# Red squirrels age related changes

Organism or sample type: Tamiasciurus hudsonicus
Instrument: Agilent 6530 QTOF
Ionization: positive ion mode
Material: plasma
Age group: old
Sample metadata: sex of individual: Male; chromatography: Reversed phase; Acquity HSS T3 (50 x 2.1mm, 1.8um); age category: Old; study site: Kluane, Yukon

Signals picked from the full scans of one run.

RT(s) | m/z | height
265 | 418.198 | 7.8e3
265 | 189.074 | 6.4e3
265 | 209.082 | 3.8e3
266 | 129.055 | 4.8e3
266 | 206.102 | 3.1e3
268 | 135.102 | 7.9e3
268 | 226.017 | 5.5e3
268 | 267.043 | 3.5e3
268 | 73.065 | 3.0e3
269 | 210.046 | 7.2e3
269 | 175.035 | 4.3e3
271 | 225.105 | 1.1e4
271 | 195.063 | 8.3e3
273 | 183.111 | 3.4e3
274 | 245.046 | 1.0e4
274 | 223.066 | 4.3e3
274 | 298.097 | 1.8e4
275 | 508.268 | 3.7e3
275 | 414.183 | 3.7e3
276 | 198.046 | 3.3e3
281 | 151.073 | 9.1e3
281 | 248.118 | 8.7e3
283 | 261.144 | 1.8e4
286 | 183.099 | 3.6e3
287 | 155.070 | 1.1e4
287 | 185.115 | 3.2e3
288 | 273.086 | 7.8e3
288 | 251.101 | 5.5e3
288 | 227.125 | 3.5e3
289 | 218.139 | 3.8e3
290 | 425.106 | 6.2e3
290 | 209.082 | 6.1e3
290 | 243.120 | 4.1e3
292 | 210.046 | 3.8e3
292 | 226.017 | 3.2e3
292 | 259.040 | 4.3e3
294 | 106.037 | 1.2e4
295 | 224.029 | 6.8e3
295 | 218.017 | 6.3e3
295 | 598.111 | 3.6e3
295 | 279.991 | 3.2e3
295 | 403.089 | 1.3e4
295 | 397.071 | 1.1e4
295 | 155.013 | 1.0e4
295 | 293.045 | 6.5e3
295 | 412.038 | 3.2e3
296 | 162.055 | 1.6e4
296 | 383.087 | 9.1e3
296 | 413.043 | 6.9e3
296 | 152.071 | 4.8e3
296 | 562.141 | 3.3e3
296 | 275.012 | 4.3e3
296 | 288.568 | 3.4e3
297 | 261.131 | 1.5e4
297 | 199.040 | 7.3e3
297 | 239.148 | 5.8e3
297 | 134.058 | 3.2e3
297 | 113.986 | 3.8e3
298 | 261.040 | 5.2e3
299 | 531.123 | 4.3e3
300 | 213.074 | 6.7e3
300 | 225.103 | 3.4e3
300 | 138.055 | 8.2e3
300 | 204.159 | 5.8e3
300 | 183.099 | 5.3e3
301 | 608.245 | 4.3e3
301 | 199.094 | 3.0e3
301 | 393.081 | 3.3e3
302 | 158.003 | 4.2e3
303 | 229.065 | 3.1e3
303 | 367.102 | 3.2e3
304 | 190.050 | 8.9e3
305 | 172.134 | 1.2e4
305 | 174.055 | 4.0e3
309 | 84.960 | 9.7e3
310 | 295.130 | 1.5e4
310 | 323.111 | 4.5e3
310 | 97.970 | 3.2e3
311 | 172.977 | 7.2e3
311 | 209.111 | 3.3e3
312 | 110.009 | 3.2e3
314 | 225.110 | 3.6e3
315 | 182.985 | 4.3e3
316 | 259.087 | 8.7e3
316 | 126.976 | 3.5e3
316 | 192.106 | 5.4e3
316 | 175.076 | 4.1e3
317 | 239.126 | 3.8e3
320 | 183.075 | 7.6e3
322 | 287.111 | 3.1e3
327 | 223.104 | 3.2e3
328 | 93.055 | 8.5e3
328 | 206.058 | 1.6e4
329 | 120.054 | 1.3e4
330 | 138.063 | 1.3e4
330 | 225.117 | 6.8e3
332 | 190.153 | 5.0e3
333 | 211.104 | 5.8e3
334 | 158.013 | 3.8e3
337 | 239.132 | 3.6e3
